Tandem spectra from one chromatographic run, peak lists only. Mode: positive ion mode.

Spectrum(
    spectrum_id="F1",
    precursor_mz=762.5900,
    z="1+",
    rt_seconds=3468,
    data={184.0273: 100.0, 185.0143: 20.1, 577.5476: 18.1, 621.6313: 7.9, 185.9996: 7.6}
)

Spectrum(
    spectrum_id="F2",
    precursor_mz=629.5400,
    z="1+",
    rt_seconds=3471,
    data={341.2870: 100.0, 342.2906: 41.6, 345.2398: 26.9, 264.2521: 26.9, 612.6266: 22.3, 343.2821: 22.2, 271.1971: 9.2, 611.5660: 8.5, 289.2119: 7.5, 267.2473: 5.6, 292.2687: 4.2}
)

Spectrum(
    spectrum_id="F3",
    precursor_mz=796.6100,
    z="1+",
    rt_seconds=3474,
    data={615.6740: 100.0, 616.6750: 51.9, 184.0220: 44.7, 264.2358: 40.0, 265.2419: 30.8, 737.5985: 30.7, 633.6873: 30.4, 655.6006: 22.4, 614.6852: 18.7, 634.6641: 17.5, 617.6959: 15.3, 618.6672: 5.8, 632.6672: 4.9, 266.2460: 4.4}
)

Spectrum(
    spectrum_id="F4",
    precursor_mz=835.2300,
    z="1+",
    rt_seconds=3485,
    data={357.0397: 100.0, 356.0544: 90.8, 355.0612: 84.0, 358.0621: 50.9, 474.3835: 45.9, 184.0235: 37.4, 776.6252: 26.6, 281.0256: 26.3, 448.3567: 22.2, 282.0135: 18.4, 283.0185: 17.0, 505.1246: 17.0, 506.1190: 16.6, 818.2261: 15.4}
)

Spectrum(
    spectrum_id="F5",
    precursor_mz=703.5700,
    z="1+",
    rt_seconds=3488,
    data={183.9828: 100.0, 685.5684: 18.2, 364.2533: 16.5, 365.2459: 14.2}
)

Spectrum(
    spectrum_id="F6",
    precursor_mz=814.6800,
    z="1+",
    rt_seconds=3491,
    data={184.0253: 100.0, 629.6490: 14.0, 796.7704: 11.1, 797.7252: 9.4, 755.5743: 8.5, 184.9592: 8.0, 651.7119: 7.3, 652.7984: 4.8}
)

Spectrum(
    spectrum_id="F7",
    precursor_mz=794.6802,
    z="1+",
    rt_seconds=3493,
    data={264.2666: 100.0, 184.0720: 51.2, 252.2667: 11.5, 282.2771: 10.8, 292.2977: 5.1, 616.6343: 4.8}
)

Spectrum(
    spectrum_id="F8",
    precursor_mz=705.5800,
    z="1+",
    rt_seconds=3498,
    data={184.0718: 100.0, 579.3547: 19.2, 453.2151: 16.7, 327.0753: 8.6}
)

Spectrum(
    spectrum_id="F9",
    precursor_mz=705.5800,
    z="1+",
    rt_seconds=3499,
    data={579.3851: 100.0, 184.0216: 51.1, 705.5906: 14.6, 453.2201: 10.4, 687.7047: 5.1, 580.3943: 4.2}
)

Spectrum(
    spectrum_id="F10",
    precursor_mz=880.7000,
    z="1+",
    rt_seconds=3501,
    data={184.0114: 100.0, 739.7136: 29.9, 184.9992: 13.7, 880.7071: 12.2, 863.5836: 10.4, 821.6749: 5.6, 749.6952: 4.6, 621.5568: 4.5}
)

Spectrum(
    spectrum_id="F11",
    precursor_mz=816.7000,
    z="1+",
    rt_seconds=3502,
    data={184.0258: 100.0, 798.7410: 21.7, 185.0318: 13.1, 797.7629: 7.4}
)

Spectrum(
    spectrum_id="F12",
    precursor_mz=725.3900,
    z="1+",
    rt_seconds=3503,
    data={351.3391: 100.0, 708.3988: 61.0, 364.2552: 36.5, 365.2654: 25.0, 333.3301: 22.4, 339.9979: 20.1, 707.7058: 18.5, 666.5206: 16.0, 362.2874: 8.4, 361.2617: 6.5}
)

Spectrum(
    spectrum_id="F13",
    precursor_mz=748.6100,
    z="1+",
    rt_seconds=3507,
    data={184.0189: 100.0, 364.2351: 30.4, 385.2645: 11.0, 607.5728: 10.7, 184.9961: 6.9, 730.5518: 5.4}
)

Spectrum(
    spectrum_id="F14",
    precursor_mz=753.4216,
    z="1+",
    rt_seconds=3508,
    data={379.3591: 100.0, 736.3010: 49.6, 361.3620: 34.7, 339.9932: 18.9, 393.3283: 6.0, 392.2531: 5.7}
)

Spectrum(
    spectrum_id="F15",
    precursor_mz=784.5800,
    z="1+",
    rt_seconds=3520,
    data={183.9993: 100.0, 725.5119: 30.5, 392.2660: 21.5, 390.3245: 14.6, 446.2820: 13.8, 766.5837: 12.3, 393.2997: 9.8, 724.5196: 9.2, 643.5860: 8.7, 448.3264: 7.0, 420.3101: 4.6, 599.5043: 4.3, 395.3354: 4.3, 184.9758: 4.1}
)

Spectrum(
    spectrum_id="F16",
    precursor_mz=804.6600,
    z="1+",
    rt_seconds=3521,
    data={184.0197: 100.0, 663.6613: 56.9, 185.0162: 20.8, 605.5734: 17.4, 662.6572: 7.1, 420.3173: 6.4, 786.7145: 4.7, 185.9772: 4.4, 745.5323: 4.0}
)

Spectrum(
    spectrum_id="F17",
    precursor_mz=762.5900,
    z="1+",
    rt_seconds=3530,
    data={184.0005: 100.0, 184.9965: 23.5, 577.5200: 12.4, 185.9956: 9.4}
)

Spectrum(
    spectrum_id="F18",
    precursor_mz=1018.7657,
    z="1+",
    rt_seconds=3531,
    data={1000.8408: 100.0, 882.6181: 42.9, 838.7635: 32.3, 933.6165: 28.2, 1001.7659: 27.1, 935.3944: 24.4, 945.6302: 21.4, 748.4827: 19.1, 676.6992: 19.0, 856.7523: 18.8, 577.6364: 18.1, 983.6239: 16.7, 634.4269: 16.3, 655.3555: 14.1}
)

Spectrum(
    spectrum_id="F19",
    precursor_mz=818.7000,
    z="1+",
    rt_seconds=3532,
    data={184.0223: 100.0, 185.0008: 22.9, 800.7274: 19.2, 633.6088: 14.6, 186.0082: 12.3, 799.7507: 9.4, 759.5605: 7.5}
)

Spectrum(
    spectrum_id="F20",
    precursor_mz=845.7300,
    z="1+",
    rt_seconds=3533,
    data={184.0019: 100.0, 184.9914: 19.8, 827.7325: 10.8, 660.6518: 10.5, 826.7958: 5.0, 186.0518: 4.8, 786.6891: 4.4}
)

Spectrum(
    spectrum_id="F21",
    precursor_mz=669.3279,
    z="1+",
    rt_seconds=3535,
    data={650.6389: 100.0, 651.6424: 26.6, 312.3228: 18.8, 284.2925: 17.9, 294.3133: 15.4, 266.2820: 15.2, 632.6268: 11.0, 283.2608: 9.4, 311.2921: 9.3, 356.3489: 6.3, 95.0847: 5.6, 384.3824: 4.2}
)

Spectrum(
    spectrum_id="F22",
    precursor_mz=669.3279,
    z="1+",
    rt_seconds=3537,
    data={650.7026: 100.0, 651.6796: 84.3, 652.3196: 14.4, 295.2366: 9.2}
)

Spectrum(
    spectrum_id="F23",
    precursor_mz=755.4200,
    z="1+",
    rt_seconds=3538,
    data={379.3659: 100.0, 696.5220: 91.5, 381.3829: 76.5, 614.5781: 73.5, 392.2715: 61.5, 738.5513: 61.2, 380.3624: 56.1, 393.3505: 51.5, 737.8691: 48.3, 695.5070: 46.3, 361.3712: 42.8, 363.3535: 34.7, 364.2751: 20.3, 362.4188: 19.6}
)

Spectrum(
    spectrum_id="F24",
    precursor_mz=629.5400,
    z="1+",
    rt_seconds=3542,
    data={341.2667: 100.0, 342.2586: 42.0, 345.2581: 28.0, 343.2680: 27.0, 271.1736: 11.0, 264.2428: 8.7, 611.6223: 7.7, 289.1692: 7.4, 267.2015: 5.8, 327.2931: 4.1, 612.5155: 4.0}
)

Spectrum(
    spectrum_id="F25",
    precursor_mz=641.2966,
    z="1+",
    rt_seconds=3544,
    data={624.0611: 100.0, 267.2191: 45.6, 622.6642: 32.3, 339.9619: 18.5, 355.3623: 9.1, 283.2249: 7.8}
)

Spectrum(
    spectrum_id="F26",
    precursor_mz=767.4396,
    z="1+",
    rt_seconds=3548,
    data={393.3629: 100.0, 626.5550: 46.1, 750.2982: 38.1, 375.3737: 34.2, 184.0092: 31.2, 339.9749: 13.7, 707.5277: 10.7, 625.5557: 9.0, 708.5388: 5.8}
)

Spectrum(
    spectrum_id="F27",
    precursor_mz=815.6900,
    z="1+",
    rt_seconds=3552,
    data={184.0142: 100.0, 653.7103: 47.5, 797.7292: 23.7, 652.6491: 7.3}
)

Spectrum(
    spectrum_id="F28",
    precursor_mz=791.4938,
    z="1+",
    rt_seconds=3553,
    data={435.4373: 100.0, 606.5688: 57.7, 417.4224: 48.6, 774.3846: 24.2, 184.0015: 18.5, 321.9163: 17.8, 650.5654: 7.7, 605.6017: 6.0}
)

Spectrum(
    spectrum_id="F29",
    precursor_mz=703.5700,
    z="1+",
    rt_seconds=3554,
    data={184.0211: 100.0, 685.6005: 20.0, 364.2510: 14.8, 365.2567: 12.2}
)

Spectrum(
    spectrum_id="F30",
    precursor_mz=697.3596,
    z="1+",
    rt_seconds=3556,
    data={680.0836: 100.0, 323.2990: 67.6, 678.7227: 31.1, 340.0128: 16.6, 254.0008: 5.6, 573.5881: 4.8, 641.5038: 4.3}
)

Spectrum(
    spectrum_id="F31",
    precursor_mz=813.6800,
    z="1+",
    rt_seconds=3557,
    data={475.3718: 100.0, 183.9989: 86.6, 474.3771: 80.8, 628.5574: 56.5, 795.6989: 46.5, 339.2322: 12.6, 390.2693: 12.3, 813.6840: 10.6, 340.3209: 10.6, 391.2479: 8.9, 672.7317: 6.3, 627.5817: 5.5, 651.6801: 5.1, 446.3655: 4.1}
)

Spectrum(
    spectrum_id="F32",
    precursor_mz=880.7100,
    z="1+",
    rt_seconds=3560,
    data={184.0163: 100.0, 739.6498: 23.2, 863.6317: 8.0, 621.4517: 6.6, 184.8978: 6.4, 592.5107: 5.9, 821.6952: 5.8}
)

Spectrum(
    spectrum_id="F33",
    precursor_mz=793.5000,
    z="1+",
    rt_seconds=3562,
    data={652.5828: 100.0, 184.0374: 89.5, 435.4246: 74.7, 437.4450: 73.3, 436.4802: 42.9, 776.4774: 34.4, 417.4410: 30.7, 419.4426: 29.0, 608.5830: 26.0, 418.4355: 19.3, 322.0120: 19.1, 775.6699: 15.7, 324.0487: 10.6, 185.0413: 10.2}
)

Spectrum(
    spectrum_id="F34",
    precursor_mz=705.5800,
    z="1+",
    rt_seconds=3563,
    data={184.0375: 100.0, 579.3987: 23.4, 687.6220: 8.6, 184.9926: 5.0}
)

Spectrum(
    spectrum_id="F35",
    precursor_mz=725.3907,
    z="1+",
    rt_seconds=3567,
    data={351.3514: 100.0, 364.2425: 76.1, 365.2669: 58.9, 708.4019: 52.5, 666.5328: 48.7, 707.7389: 32.8, 339.9819: 22.8, 362.2698: 21.0, 333.3374: 19.8, 361.2336: 16.0, 627.6388: 5.1, 706.8579: 4.5, 682.5020: 4.4}
)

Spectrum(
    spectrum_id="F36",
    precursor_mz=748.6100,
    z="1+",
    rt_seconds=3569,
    data={184.0160: 100.0, 364.2512: 45.7, 385.2665: 16.8, 607.6059: 14.2, 730.5605: 7.7, 185.0307: 6.8}
)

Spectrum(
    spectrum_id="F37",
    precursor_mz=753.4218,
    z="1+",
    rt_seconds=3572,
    data={379.3687: 100.0, 361.3338: 41.1, 736.4399: 37.1, 392.2803: 29.5, 393.2775: 21.6, 339.9747: 19.8, 735.7787: 17.6, 362.2355: 7.2, 612.6526: 4.4, 365.3504: 4.3, 364.2752: 4.2}
)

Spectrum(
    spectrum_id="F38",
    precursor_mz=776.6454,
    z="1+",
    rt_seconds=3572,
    data={184.0420: 100.0, 392.3121: 22.6, 591.5756: 12.3, 385.2888: 7.5, 635.6248: 6.2, 390.2814: 5.4, 758.6777: 4.9}
)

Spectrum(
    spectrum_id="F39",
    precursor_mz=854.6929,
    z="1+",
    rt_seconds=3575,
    data={713.6632: 100.0, 184.0085: 75.8, 796.6128: 9.0, 795.6569: 7.4, 794.6224: 5.9, 184.9328: 4.1}
)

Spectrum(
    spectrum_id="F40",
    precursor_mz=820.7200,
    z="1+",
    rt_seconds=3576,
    data={184.0248: 100.0, 185.0126: 26.1, 186.0160: 14.0, 802.7682: 11.1, 549.5059: 6.5, 801.8112: 5.8}
)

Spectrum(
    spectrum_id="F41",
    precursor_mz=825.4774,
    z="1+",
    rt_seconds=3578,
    data={808.4811: 100.0, 451.4471: 88.7, 765.6086: 14.3, 807.8358: 11.6, 766.6153: 10.3, 184.0218: 6.2, 684.6281: 4.8, 644.7578: 4.2}
)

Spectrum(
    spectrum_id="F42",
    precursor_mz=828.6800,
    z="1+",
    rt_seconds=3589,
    data={184.0087: 100.0, 687.6459: 74.4, 629.5662: 11.2, 810.8884: 9.6, 811.5450: 8.9, 666.7147: 4.7, 769.5494: 4.4, 452.5374: 4.0}
)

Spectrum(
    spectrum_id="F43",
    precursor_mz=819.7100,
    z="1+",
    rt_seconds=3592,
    data={184.0240: 100.0, 185.0123: 21.6, 801.7251: 13.2, 185.9894: 7.8}
)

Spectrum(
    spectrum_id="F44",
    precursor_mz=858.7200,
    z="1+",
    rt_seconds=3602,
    data={840.7468: 100.0, 183.9999: 49.3, 717.6880: 34.4, 282.9516: 28.9, 815.6165: 27.2, 696.7130: 21.9, 799.6815: 17.3, 474.3630: 16.8, 577.6086: 15.8, 599.6041: 14.9, 673.6528: 13.3, 678.7317: 11.6, 816.6516: 11.1, 841.7417: 9.2}
)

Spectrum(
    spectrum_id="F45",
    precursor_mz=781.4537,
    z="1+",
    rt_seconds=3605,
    data={407.3749: 100.0, 389.3910: 40.6, 656.6636: 37.7, 764.2677: 35.3, 657.6478: 22.2, 339.9691: 14.3, 721.4807: 9.8, 184.0080: 7.3, 392.2833: 7.3, 420.3022: 5.7, 722.5021: 5.3, 640.5828: 5.3}
)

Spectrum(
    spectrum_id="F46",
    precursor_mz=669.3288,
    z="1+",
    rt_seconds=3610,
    data={651.7105: 100.0, 650.7110: 98.2, 652.3665: 42.0, 295.2766: 35.8, 339.9754: 11.7, 545.5447: 5.8, 311.3300: 5.3, 544.5870: 4.1}
)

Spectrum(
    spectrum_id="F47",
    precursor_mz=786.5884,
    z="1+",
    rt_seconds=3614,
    data={184.0029: 100.0, 392.2657: 73.3, 448.3376: 34.6, 395.3376: 23.7, 768.6306: 16.3, 420.2960: 8.4, 339.2424: 5.7, 474.3623: 4.5}
)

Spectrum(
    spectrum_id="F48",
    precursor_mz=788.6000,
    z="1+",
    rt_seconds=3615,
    data={184.0348: 100.0, 647.6775: 43.3, 603.5760: 30.0, 185.0583: 6.7, 393.3096: 4.5}
)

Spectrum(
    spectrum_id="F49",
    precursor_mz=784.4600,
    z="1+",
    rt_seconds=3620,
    data={408.3967: 100.0, 767.4406: 48.4, 184.0339: 47.4, 390.3905: 44.1, 407.4174: 33.9, 409.4359: 25.3, 766.7736: 19.2, 725.6306: 16.4, 392.4417: 16.0, 724.5413: 15.1, 391.4529: 11.8, 342.0815: 10.2, 389.4090: 10.1}
)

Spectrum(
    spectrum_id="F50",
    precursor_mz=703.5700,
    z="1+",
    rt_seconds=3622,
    data={184.0054: 100.0, 685.5933: 18.1, 364.2573: 13.2, 365.2369: 11.9}
)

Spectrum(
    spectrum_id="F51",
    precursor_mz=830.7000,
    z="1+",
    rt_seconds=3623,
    data={184.0119: 100.0, 689.6573: 45.8, 668.6780: 32.7, 812.7301: 12.0, 184.9974: 8.8, 771.4520: 4.8}
)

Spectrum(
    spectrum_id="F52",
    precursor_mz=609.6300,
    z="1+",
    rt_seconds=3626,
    data={268.2978: 100.0, 269.3009: 72.6, 591.6216: 69.7, 341.3578: 30.3, 340.3544: 27.3, 286.3080: 16.2, 287.3115: 12.3, 97.1004: 6.1, 590.6185: 4.8}
)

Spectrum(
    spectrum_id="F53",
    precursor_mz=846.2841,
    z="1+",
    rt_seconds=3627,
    data={184.0718: 100.0, 221.0824: 42.8, 225.0410: 34.7, 239.0928: 24.0, 149.0435: 21.6, 299.0594: 19.7, 185.0755: 15.3, 281.0486: 12.1, 295.1006: 10.9, 167.0539: 6.7, 186.0757: 4.1}
)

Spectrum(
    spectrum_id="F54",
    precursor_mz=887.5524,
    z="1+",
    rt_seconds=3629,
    data={627.5542: 100.0, 282.9605: 48.7, 605.5582: 21.3, 869.7128: 5.0, 645.6079: 4.6}
)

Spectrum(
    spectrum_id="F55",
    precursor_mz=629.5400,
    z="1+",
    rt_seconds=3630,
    data={341.2710: 100.0, 342.2708: 44.5, 343.2809: 27.3, 345.2441: 25.6, 271.1824: 9.1, 289.2094: 6.9, 267.2110: 5.3, 611.6233: 4.9, 264.3083: 4.2}
)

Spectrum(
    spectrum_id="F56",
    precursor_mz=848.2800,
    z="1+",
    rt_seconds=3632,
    data={221.0230: 100.0, 369.1334: 100.0, 295.0560: 79.4, 831.3409: 75.6, 371.0751: 70.6, 370.1368: 55.9, 184.0263: 53.0, 222.0122: 47.9, 577.5621: 40.8, 296.0580: 38.8, 707.6324: 35.4, 549.5350: 35.1, 297.0617: 34.9, 223.0190: 34.5}
)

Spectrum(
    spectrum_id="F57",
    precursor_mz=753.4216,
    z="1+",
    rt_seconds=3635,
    data={379.3722: 100.0, 361.3498: 40.2, 736.4501: 35.6, 392.2936: 33.6, 393.3087: 27.5, 735.7403: 19.2, 339.9782: 17.6, 362.2670: 9.2, 364.2650: 6.1, 734.7233: 5.8, 612.5778: 5.7, 365.2323: 5.0}
)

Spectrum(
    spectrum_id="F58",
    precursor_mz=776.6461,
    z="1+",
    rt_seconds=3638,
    data={184.0159: 100.0, 392.2863: 40.6, 591.5508: 21.3, 385.2658: 13.9, 390.2731: 11.2, 758.5870: 8.4, 635.6152: 6.7, 185.0192: 4.7, 387.2732: 4.2}
)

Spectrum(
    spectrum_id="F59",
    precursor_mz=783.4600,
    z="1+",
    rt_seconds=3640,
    data={407.4278: 100.0, 409.4124: 83.6, 408.4232: 53.6, 766.4613: 51.9, 723.5310: 38.7, 389.3991: 31.6, 391.4109: 30.4, 724.5320: 23.2, 390.4066: 18.8, 339.9799: 15.6, 183.9815: 13.7, 765.8223: 13.0, 341.9568: 11.7, 341.0304: 7.8}
)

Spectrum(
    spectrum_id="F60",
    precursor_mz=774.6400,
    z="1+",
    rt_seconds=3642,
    data={183.9930: 100.0, 633.5651: 14.4, 390.2508: 12.8, 731.5617: 5.2}
)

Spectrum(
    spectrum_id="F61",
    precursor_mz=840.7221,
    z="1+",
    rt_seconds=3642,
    data={184.0719: 100.0, 657.6297: 76.7, 292.2973: 39.0, 146.9805: 30.0, 781.6184: 22.9, 293.3006: 22.5, 655.5565: 11.1, 294.3034: 8.8, 656.6318: 7.0, 660.6644: 6.7, 207.9958: 5.2, 482.2272: 4.9, 548.5642: 4.7, 516.1909: 4.6}
)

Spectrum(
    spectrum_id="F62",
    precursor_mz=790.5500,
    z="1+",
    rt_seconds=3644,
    data={605.5912: 100.0, 184.0278: 19.8, 649.5938: 12.6}
)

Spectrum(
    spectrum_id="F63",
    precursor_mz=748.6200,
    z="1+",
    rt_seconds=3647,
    data={184.0050: 100.0, 364.2281: 66.9, 385.2386: 23.7, 607.5834: 17.7, 730.5363: 12.2, 184.9913: 8.9, 390.2576: 5.1}
)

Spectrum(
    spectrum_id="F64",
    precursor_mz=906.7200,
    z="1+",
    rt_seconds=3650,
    data={184.0108: 100.0, 765.8282: 20.6, 646.5305: 15.3, 185.0177: 15.1, 847.6481: 11.5, 821.6764: 8.0, 770.6539: 7.7, 888.6155: 6.4, 889.7513: 6.1, 620.5675: 6.0, 592.4755: 4.6, 186.0779: 4.5, 283.0253: 4.4, 429.1512: 4.4}
)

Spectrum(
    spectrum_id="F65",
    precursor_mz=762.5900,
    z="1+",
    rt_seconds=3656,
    data={184.0020: 100.0, 577.5299: 32.6, 184.9890: 24.6, 621.6189: 16.9, 185.9971: 9.0}
)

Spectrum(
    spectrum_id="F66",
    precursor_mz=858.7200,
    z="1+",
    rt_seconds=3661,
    data={696.7148: 100.0, 184.0165: 89.6, 184.9828: 17.3}
)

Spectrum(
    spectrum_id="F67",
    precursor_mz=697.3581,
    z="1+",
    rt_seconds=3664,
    data={679.7239: 100.0, 678.7430: 91.0, 680.4010: 14.1, 323.3127: 10.8}
)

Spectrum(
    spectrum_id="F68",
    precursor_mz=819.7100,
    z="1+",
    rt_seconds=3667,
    data={183.9791: 100.0, 184.9849: 22.4, 634.5748: 17.5, 801.6884: 13.5, 695.6480: 9.8, 673.6678: 8.1, 186.0625: 8.1, 463.2098: 5.3}
)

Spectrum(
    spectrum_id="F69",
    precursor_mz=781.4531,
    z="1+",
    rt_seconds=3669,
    data={407.3795: 100.0, 389.3894: 37.6, 764.3154: 31.8, 339.9567: 12.7}
)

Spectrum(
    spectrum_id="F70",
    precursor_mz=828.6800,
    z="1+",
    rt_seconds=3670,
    data={184.0210: 100.0, 687.6705: 42.7, 629.5779: 15.0, 666.7452: 14.5, 810.6353: 7.2, 769.6035: 5.0}
)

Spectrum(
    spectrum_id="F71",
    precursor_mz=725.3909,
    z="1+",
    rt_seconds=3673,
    data={364.2316: 100.0, 365.2245: 79.9, 351.3157: 57.4, 666.5046: 51.4, 707.6122: 42.2, 362.2306: 35.6, 708.3990: 34.6, 361.2442: 25.8, 333.3206: 15.9, 339.9704: 10.4, 627.5460: 7.7, 682.6051: 6.3, 706.6756: 5.8, 601.6081: 5.3}
)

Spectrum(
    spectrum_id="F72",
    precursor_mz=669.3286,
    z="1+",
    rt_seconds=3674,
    data={650.6561: 100.0, 651.6469: 87.5, 652.3196: 20.9, 295.2122: 16.2, 339.9939: 4.7}
)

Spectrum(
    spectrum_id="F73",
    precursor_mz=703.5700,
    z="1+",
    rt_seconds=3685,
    data={183.9980: 100.0, 685.6086: 20.6, 364.2256: 16.4, 365.2311: 13.5, 339.3103: 4.1, 340.2463: 4.0}
)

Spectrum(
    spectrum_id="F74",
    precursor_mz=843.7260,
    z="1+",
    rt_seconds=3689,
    data={184.0136: 100.0, 681.7254: 69.1, 825.7332: 29.7, 680.7319: 13.7, 505.2344: 9.7, 719.7798: 5.0}
)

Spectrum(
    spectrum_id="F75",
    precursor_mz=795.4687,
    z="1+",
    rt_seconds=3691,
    data={184.0007: 100.0, 421.4172: 93.7, 403.4268: 40.7, 654.5870: 31.4, 778.4647: 21.9, 614.6519: 19.5, 735.5465: 19.1, 339.9753: 13.9, 736.5571: 12.0, 615.7303: 9.8, 264.2098: 8.4, 184.9950: 7.8, 777.8007: 6.8, 670.6282: 6.3}
)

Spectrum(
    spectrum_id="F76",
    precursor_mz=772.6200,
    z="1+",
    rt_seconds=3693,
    data={184.0221: 100.0, 631.5854: 15.8, 729.5118: 11.0, 504.3535: 4.6}
)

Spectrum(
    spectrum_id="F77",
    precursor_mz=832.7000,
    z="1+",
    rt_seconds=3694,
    data={183.9928: 100.0, 691.6760: 53.0, 184.9826: 17.6, 690.7214: 7.0, 773.5626: 4.3}
)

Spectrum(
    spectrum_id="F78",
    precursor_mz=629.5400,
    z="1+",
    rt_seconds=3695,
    data={341.2978: 100.0, 342.2831: 41.8, 345.2625: 25.6, 343.2954: 22.5, 271.2031: 10.1, 289.2040: 7.1, 267.2348: 4.5, 611.4684: 4.0}
)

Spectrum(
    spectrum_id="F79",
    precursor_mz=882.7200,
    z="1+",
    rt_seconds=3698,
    data={183.9977: 100.0, 741.7289: 20.4, 622.4781: 20.0, 184.9441: 14.4, 551.5125: 11.4, 864.6214: 9.7, 823.6962: 8.5, 623.5664: 8.4, 591.5078: 7.3, 283.0068: 6.7, 795.4510: 5.3, 621.5408: 4.6, 186.0553: 4.0}
)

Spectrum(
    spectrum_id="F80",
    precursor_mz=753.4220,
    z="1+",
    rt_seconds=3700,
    data={379.3520: 100.0, 361.3460: 37.6, 736.4098: 35.3, 392.2914: 30.9, 393.2972: 29.2, 340.0867: 16.6, 735.5797: 16.4, 362.2557: 9.1, 364.2625: 5.1, 612.4990: 4.9, 365.2729: 4.4}
)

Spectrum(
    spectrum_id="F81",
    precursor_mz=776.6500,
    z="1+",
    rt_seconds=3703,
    data={184.0063: 100.0, 392.2740: 77.5, 591.5621: 42.1, 385.2532: 32.4, 390.2612: 20.7, 758.5943: 15.9, 635.6658: 9.8, 387.3661: 7.9, 577.6108: 5.9, 185.0225: 5.6}
)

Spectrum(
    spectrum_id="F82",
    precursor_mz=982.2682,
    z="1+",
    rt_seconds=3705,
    data={429.1425: 100.0, 280.9982: 94.3, 431.1201: 93.4, 505.1530: 88.2, 503.1354: 74.7, 430.0575: 59.9, 504.0784: 56.8, 354.9835: 54.6, 341.0154: 42.8, 282.9738: 38.5, 965.2139: 30.9, 357.0877: 27.0, 356.0101: 26.0, 342.0071: 24.3}
)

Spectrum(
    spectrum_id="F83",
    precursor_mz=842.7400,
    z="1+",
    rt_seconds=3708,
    data={184.0719: 100.0, 662.6766: 21.7, 312.3232: 12.7, 368.3852: 6.5, 124.9992: 5.6, 294.3129: 5.5, 185.0753: 4.3}
)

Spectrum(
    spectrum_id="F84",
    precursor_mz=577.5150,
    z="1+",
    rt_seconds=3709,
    data={577.5207: 100.0, 265.2055: 25.4, 239.1707: 14.9, 321.2609: 9.3, 503.5943: 6.1, 247.2086: 5.3, 237.1794: 3.6, 559.5395: 2.5, 135.0344: 2.1, 149.0738: 2.1, 221.1630: 1.9, 151.0751: 1.7, 123.0325: 1.6, 569.0506: 1.6}
)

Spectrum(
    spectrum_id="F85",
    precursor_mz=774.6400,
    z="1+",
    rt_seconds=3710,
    data={184.0134: 100.0, 633.5973: 13.0, 390.2386: 12.6, 731.4976: 7.0, 385.2259: 4.5}
)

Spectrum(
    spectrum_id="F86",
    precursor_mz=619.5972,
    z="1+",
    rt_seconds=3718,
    data={363.3495: 100.0, 345.3171: 47.8, 391.3774: 19.3, 373.3692: 9.9, 601.4483: 7.3, 602.3776: 5.7, 219.1761: 5.6, 297.2140: 5.5, 233.1594: 5.3, 135.0503: 5.2, 149.0461: 5.0, 205.1459: 4.6, 177.1454: 4.4, 247.2426: 4.4}
)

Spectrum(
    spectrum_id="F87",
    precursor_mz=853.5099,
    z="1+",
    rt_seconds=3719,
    data={184.0718: 100.0, 146.9804: 14.7, 793.6011: 7.4, 185.0755: 5.3, 647.6274: 5.2, 794.6061: 4.3, 164.0069: 4.1}
)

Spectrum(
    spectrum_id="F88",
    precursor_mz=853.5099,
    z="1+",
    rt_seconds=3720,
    data={836.4489: 100.0, 479.5031: 94.0, 793.6333: 25.5, 794.6614: 16.3, 578.5557: 8.7, 577.5623: 6.2}
)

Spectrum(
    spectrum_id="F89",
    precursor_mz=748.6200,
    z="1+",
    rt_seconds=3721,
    data={184.0293: 100.0, 364.2411: 75.0, 385.2662: 26.7, 607.5915: 17.9, 730.5817: 14.2, 184.9983: 8.7, 390.2458: 6.6, 563.5516: 4.3}
)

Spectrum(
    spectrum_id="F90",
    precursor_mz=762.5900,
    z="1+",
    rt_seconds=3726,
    data={184.0043: 100.0, 577.5359: 32.1, 185.0034: 25.0, 621.6547: 19.9, 186.0116: 10.3}
)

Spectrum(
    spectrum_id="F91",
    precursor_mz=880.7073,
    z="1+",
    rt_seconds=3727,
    data={184.0019: 100.0, 821.7020: 14.6, 739.7099: 11.2}
)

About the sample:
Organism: Homo sapiens
Mass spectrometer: LTQ Orbitrap Velos
Study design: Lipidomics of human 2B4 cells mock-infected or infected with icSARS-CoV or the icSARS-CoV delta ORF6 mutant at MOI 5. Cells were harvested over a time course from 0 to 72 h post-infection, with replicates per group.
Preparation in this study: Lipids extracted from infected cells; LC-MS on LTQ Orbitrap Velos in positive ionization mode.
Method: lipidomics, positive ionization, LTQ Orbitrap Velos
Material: cells
Treatment: icSARS-CoV delta ORF6 mutant infection
Time: 48 h post-infection
Strain: 2B4
Dose: MOI 5
Title: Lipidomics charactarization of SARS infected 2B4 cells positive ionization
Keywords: proteomics
